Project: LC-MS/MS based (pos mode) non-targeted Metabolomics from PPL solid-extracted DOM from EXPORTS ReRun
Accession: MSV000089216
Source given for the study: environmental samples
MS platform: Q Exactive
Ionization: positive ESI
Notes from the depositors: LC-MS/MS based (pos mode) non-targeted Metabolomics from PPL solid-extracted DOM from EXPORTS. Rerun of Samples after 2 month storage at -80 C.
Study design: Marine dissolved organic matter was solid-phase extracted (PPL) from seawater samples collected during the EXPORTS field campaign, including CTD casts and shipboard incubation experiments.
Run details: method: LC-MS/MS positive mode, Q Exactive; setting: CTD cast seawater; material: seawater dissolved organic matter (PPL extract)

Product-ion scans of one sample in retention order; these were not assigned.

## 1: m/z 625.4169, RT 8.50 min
51.9255 2
57.0707 3
74.0971 100
75.1004 3
147.1852 10
183.1626 26
185.1594 37
303.3340 3

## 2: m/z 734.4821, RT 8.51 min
74.0970 100
75.1004 3
147.1857 11
183.1623 50
184.1658 3
185.1593 50
294.2252 5
303.3289 3
403.2866 2

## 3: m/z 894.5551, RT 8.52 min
66.0828 2
74.0970 71
110.1211 2
147.1857 13
183.1622 100
184.1652 3
185.1593 28
189.0157 2
270.8064 2
292.2284 9
294.2248 7
401.2937 17
403.2910 24
405.2870 3
440.9189 2
642.0629 2

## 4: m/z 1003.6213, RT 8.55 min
74.0972 55
140.0720 6
147.1856 12
183.1623 100
185.1593 23
197.0904 6
221.8066 6
226.2208 7
303.3492 13
401.2962 29
403.2911 40

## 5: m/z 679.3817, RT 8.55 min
57.0706 5
74.0971 100
75.1000 9
87.9319 5
96.0783 9
132.0552 94
134.0519 17
183.1616 16
185.1582 7
205.1438 17
211.9798 5
241.1200 12
276.3192 5
303.3390 16

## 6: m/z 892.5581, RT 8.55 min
74.0971 61
137.0628 2
147.1858 15
183.1624 100
185.1597 10
216.9751 20
292.2270 10
294.2258 2
303.3156 2
303.3474 3
395.4588 2
401.2937 25
403.2935 15
428.8743 2
718.0527 2

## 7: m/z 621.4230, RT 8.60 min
74.0970 100
147.1856 9
183.1623 45
185.1592 11
216.9330 5

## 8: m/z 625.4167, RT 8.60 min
74.0971 100
75.1002 4
147.1853 8
183.1620 25
185.1593 39

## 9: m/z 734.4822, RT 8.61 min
74.0970 100
75.1004 3
147.1856 12
183.1623 48
184.1666 2
185.1594 46
186.1618 2
294.2237 4

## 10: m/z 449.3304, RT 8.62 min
57.0706 11
74.0970 100
75.1004 18

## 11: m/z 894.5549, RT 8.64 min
74.0971 94
147.1855 21
167.8448 3
183.1623 100
185.1593 35
203.7885 3
248.8361 3
275.1698 3
292.2280 9
294.2259 5
303.3316 7
351.9064 4
401.2930 9
403.2909 22
509.0743 4
631.0256 3
890.3364 3

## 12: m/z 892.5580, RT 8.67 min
74.0971 71
147.1856 16
183.1623 100
185.1587 17
217.2463 13
217.2729 9
219.2540 3
292.2284 13
303.3357 5
305.3022 2
379.8369 2
401.2922 27
403.2908 13
414.3882 2

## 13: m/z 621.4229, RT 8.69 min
74.0971 100
147.1857 10
183.1624 50
185.1595 12
216.9359 6

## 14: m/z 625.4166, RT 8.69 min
74.0971 100
75.1001 3
147.1854 6
183.1622 25
185.1424 4
185.1593 34
219.9673 9
303.3164 4
525.1075 3

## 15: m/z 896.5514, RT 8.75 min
70.9552 4
74.0971 100
147.1858 14
183.1624 86
184.1660 8
185.1589 56
202.9784 4
221.9332 12
237.9750 4
292.2273 6
294.2270 9
401.2899 5
403.2909 26
405.2899 12
498.8005 5
820.4495 6

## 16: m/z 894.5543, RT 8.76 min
74.0971 84
147.1858 15
183.1624 100
184.1655 2
185.1592 28
292.2278 7
294.2259 4
373.0496 2
401.2929 14
403.2908 19
405.2865 6

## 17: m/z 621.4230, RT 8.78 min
74.0971 100
147.1857 12
183.1623 59
185.1594 12
216.9431 5

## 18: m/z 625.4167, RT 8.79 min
74.0970 100
75.1004 3
147.1859 7
183.1621 24
185.1591 29

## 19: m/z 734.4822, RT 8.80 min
57.0706 2
74.0971 100
75.1001 2
147.1855 13
183.1625 48
184.1652 4
185.1594 47
294.2249 3
303.3416 2

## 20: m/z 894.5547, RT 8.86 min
71.0465 3
74.0970 77
123.1317 2
129.9761 2
134.0393 2
147.1861 16
183.1622 100
184.1658 3
185.1594 31
235.1203 3
292.2272 6
294.2262 5
303.3284 3
353.8773 2
401.2915 11
403.2900 20
405.2843 6
417.0687 3
604.2742 2
801.9315 4

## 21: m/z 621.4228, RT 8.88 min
74.0971 100
147.1857 10
183.1623 51
185.1594 12
216.9318 5

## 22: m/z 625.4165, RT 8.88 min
57.0705 3
74.0970 100
75.1002 3
147.1856 9
183.1621 22
184.1650 2
185.1593 36
416.3373 2

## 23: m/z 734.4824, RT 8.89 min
57.0707 3
74.0970 100
75.1005 3
147.1858 15
183.1624 54
184.1657 4
185.1594 49
186.1624 2
292.2307 2
294.2262 5
303.3329 3
405.2888 2

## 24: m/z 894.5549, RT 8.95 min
74.0971 82
138.0196 2
147.1859 17
183.1624 100
185.1596 31
216.2140 2
217.9200 11
217.9465 4
292.2271 6
294.2257 5
303.3299 4
305.9543 2
401.2943 16
403.2913 23
405.2890 4

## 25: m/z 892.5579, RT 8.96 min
74.0971 77
78.0746 3
147.1858 14
181.0446 3
183.1624 100
185.1592 13
219.9736 10
219.9994 5
272.9128 3
292.2276 10
303.3294 4
391.8696 3
401.2943 21
403.2902 11
887.2269 3
887.4302 3

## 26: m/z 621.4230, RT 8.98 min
74.0971 100
147.1858 10
183.1624 48
185.1593 12
217.9093 2

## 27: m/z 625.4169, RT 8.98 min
74.0971 100
75.1004 4
147.1854 9
180.7821 2
183.1621 31
184.1662 2
185.1594 41
217.9343 15
303.3292 4
344.8632 2

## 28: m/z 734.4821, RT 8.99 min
57.0707 2
74.0971 100
75.1003 3
147.1856 13
183.1623 48
184.1653 4
185.1593 46
294.2256 2
303.3355 4

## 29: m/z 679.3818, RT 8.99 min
74.0970 100
96.0789 7
101.9652 6
114.8565 6
132.0551 89
134.0521 13
183.1618 24
185.1591 10
205.1444 19
227.9874 6
241.1202 13
242.2365 6
297.1955 7
350.1870 8
502.0914 6

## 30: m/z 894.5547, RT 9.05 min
74.0971 89
147.1852 16
183.1624 100
185.1599 32
217.7985 32
273.9220 4
292.2281 10
294.2257 5
303.3413 5
366.0618 4
401.2957 21
403.2908 32
405.2887 5
707.3638 4
